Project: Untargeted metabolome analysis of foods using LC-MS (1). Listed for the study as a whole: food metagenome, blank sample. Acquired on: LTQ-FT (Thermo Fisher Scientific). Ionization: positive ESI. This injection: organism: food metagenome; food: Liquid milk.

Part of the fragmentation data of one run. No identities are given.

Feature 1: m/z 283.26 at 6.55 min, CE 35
Peak m/z, int
96.997, 69
121.083, 35
149.194, 99
168.971, 119
213.089, 42
227.020, 33
241.876, 276
265.230, 1000

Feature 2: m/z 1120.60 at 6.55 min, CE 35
Peak m/z, int
371.342, 230
384.037, 1000
440.804, 157
989.979, 440

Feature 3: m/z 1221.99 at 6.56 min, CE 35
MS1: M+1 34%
Peak m/z, int
777.945, 144
866.428, 188
890.418, 90
978.189, 254
979.407, 279
980.058, 95
989.938, 443
991.403, 467
1089.906, 1000
1090.955, 283

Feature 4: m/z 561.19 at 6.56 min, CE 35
Peak m/z, int
469.990, 459
506.630, 597
519.637, 162
552.378, 1000
555.651, 379

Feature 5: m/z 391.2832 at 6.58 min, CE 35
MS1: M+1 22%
Peak m/z, int
149.056, 1000
149.951, 448
166.831, 747
168.008, 79
262.139, 138
278.995, 177
279.801, 630
302.233, 112
331.808, 118
333.053, 266
382.429, 210

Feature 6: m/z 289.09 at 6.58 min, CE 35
Peak m/z, int
127.015, 148
145.085, 150
153.138, 65
162.931, 34
191.037, 97
206.906, 118
224.882, 124
228.906, 46
234.888, 36
244.970, 174
247.925, 146
252.140, 57
271.056, 1000
277.338, 234

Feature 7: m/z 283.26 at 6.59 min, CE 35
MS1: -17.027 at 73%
Peak m/z, int
97.078, 93
120.962, 40
123.088, 84
148.926, 32
155.170, 20
165.137, 64
186.864, 86
190.812, 44
195.180, 35
198.890, 138
202.036, 34
209.138, 25
212.053, 89
212.795, 22
241.840, 296
265.254, 1000

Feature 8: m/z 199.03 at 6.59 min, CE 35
Peak m/z, int
69.004, 169
80.963, 74
84.003, 37
95.871, 15
98.033, 28
99.911, 56
111.024, 112
121.138, 22
127.089, 32
134.853, 32
139.000, 99
141.038, 56
143.058, 27
152.867, 20
157.832, 1000
162.896, 63
180.974, 22

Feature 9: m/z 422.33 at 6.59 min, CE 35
Peak m/z, int
380.774, 193
384.022, 257
386.136, 78
390.990, 1000

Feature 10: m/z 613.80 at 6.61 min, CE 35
Peak m/z, int
339.059, 177
410.970, 114
584.009, 625
590.498, 202
605.806, 1000

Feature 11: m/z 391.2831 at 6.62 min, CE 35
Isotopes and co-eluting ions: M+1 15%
Peak m/z, int
148.862, 458
149.919, 850
166.923, 152
244.758, 296
258.206, 127
260.830, 257
279.953, 221
346.839, 80
350.928, 1000
354.085, 234

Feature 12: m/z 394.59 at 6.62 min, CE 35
Peak m/z, int
234.232, 255
264.002, 109
304.007, 1000
333.687, 161
338.902, 414
340.318, 713
348.277, 690
352.424, 158
354.013, 219
358.897, 322
367.190, 296
376.427, 109

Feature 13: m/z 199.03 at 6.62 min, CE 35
Peak m/z, int
68.971, 35
72.087, 22
80.999, 106
82.968, 60
95.112, 16
96.918, 177
98.006, 16
107.085, 25
108.930, 18
110.988, 64
121.027, 150
125.115, 57
157.976, 1000
181.093, 414

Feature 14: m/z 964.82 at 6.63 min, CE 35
Peak m/z, int
286.082, 583
622.695, 544
935.547, 1000

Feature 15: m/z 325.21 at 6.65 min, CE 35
Peak m/z, int
126.956, 33
145.129, 17
162.965, 29
179.961, 17
199.080, 24
213.151, 90
216.994, 18
253.072, 26
258.724, 102
268.271, 360
269.138, 1000
270.863, 89
288.845, 734
307.020, 90

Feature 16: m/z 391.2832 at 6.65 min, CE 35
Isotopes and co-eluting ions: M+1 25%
Peak m/z, int
126.928, 90
149.012, 1000
150.078, 289
167.060, 447
167.834, 68
212.182, 16
279.011, 236
280.192, 537
301.810, 65
311.914, 73
319.296, 22
332.059, 83
346.992, 37
347.896, 42
348.881, 133
351.063, 194
370.932, 191
373.286, 90
374.402, 96

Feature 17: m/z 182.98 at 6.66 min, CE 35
Peak m/z, int
141.928, 1000
164.935, 21

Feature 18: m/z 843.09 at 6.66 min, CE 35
Peak m/z, int
253.975, 400
366.459, 1000
785.215, 921
798.268, 750

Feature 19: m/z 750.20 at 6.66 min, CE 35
Peak m/z, int
211.148, 1000

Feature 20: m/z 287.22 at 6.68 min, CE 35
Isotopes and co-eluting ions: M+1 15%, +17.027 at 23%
Peak m/z, int
152.850, 122
174.843, 125
187.091, 54
188.777, 61
192.984, 89
223.064, 122
225.205, 72
229.141, 161
232.878, 53
251.269, 118
257.054, 54
268.956, 1000
270.264, 172

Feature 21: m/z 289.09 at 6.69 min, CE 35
Peak m/z, int
126.884, 1000
170.988, 74
197.061, 68
198.950, 191
228.977, 54
235.104, 105
241.044, 207
242.834, 153
247.881, 58
252.730, 369
261.146, 144
271.193, 838

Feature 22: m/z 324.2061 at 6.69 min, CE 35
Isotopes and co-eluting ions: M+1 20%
Peak m/z, int
129.126, 28
163.840, 29
199.047, 24
225.042, 11
233.231, 22
244.989, 14
252.990, 28
258.953, 93
263.264, 12
266.291, 11
267.056, 17
268.161, 199
269.228, 1000
270.998, 60
288.361, 171
289.074, 404
306.719, 51

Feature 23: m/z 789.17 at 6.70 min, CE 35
Peak m/z, int
536.337, 1000
742.528, 228
750.982, 693

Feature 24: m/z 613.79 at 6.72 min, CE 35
Peak m/z, int
594.725, 1000

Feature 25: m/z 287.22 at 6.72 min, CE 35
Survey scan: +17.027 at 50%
Peak m/z, int
93.044, 187
161.924, 323
162.863, 234
189.076, 383
192.883, 1000
218.929, 308
222.999, 141
225.201, 881
250.935, 615
269.243, 731
270.216, 599

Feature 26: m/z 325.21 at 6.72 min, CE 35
Peak m/z, int
183.870, 78
192.978, 22
240.232, 31
241.076, 14
242.918, 12
269.219, 1000
271.172, 104
284.218, 13
288.905, 320
290.058, 21

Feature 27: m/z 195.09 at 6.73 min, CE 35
Peak m/z, int
88.938, 162
110.122, 106
120.959, 74
132.943, 183
137.977, 1000
150.919, 205
153.983, 64

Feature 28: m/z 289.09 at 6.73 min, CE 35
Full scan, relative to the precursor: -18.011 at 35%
Peak m/z, int
127.088, 842
172.975, 46
241.072, 279
248.023, 173
252.719, 49
265.094, 104
271.047, 1000

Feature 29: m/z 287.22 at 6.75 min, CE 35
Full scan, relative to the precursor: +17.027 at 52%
Peak m/z, int
163.922, 847
177.106, 775
189.165, 353
199.177, 472
257.323, 216
269.102, 1000

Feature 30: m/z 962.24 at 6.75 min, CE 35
Peak m/z, int
552.640, 254
751.555, 425
942.985, 1000

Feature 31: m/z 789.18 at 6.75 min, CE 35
Peak m/z, int
291.705, 1000

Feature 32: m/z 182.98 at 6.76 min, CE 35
Peak m/z, int
141.936, 1000
165.035, 11

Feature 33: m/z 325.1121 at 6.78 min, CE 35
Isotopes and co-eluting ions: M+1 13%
Peak m/z, int
127.028, 31
212.974, 54
235.140, 15
247.140, 24
268.087, 566
269.254, 1000
271.158, 106
278.836, 35
281.294, 18
289.027, 230
307.134, 70
309.332, 24
318.021, 11

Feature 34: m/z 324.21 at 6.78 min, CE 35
Peak m/z, int
211.941, 35
268.222, 1000
303.967, 11

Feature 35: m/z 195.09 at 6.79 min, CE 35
Peak m/z, int
88.984, 135
137.968, 1000
139.143, 50
149.072, 55
153.861, 173
162.929, 56
167.011, 12
174.064, 11
175.008, 19
177.158, 31

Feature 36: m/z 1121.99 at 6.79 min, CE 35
Peak m/z, int
308.900, 236
877.932, 197
890.069, 258
988.854, 129
989.943, 1000
991.050, 691
1073.105, 271

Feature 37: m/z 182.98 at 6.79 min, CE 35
Peak m/z, int
141.937, 1000
159.909, 35

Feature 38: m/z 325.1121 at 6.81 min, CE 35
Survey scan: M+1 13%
Peak m/z, int
144.815, 16
163.111, 11
199.219, 24
229.127, 12
240.752, 19
243.035, 22
258.100, 11
258.839, 11
268.242, 289
269.170, 1000
271.033, 93
288.744, 462
306.989, 87

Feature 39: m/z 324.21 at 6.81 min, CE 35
Peak m/z, int
212.221, 15
268.242, 1000

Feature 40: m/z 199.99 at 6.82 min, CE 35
Peak m/z, int
112.152, 16
158.852, 1000
182.030, 11
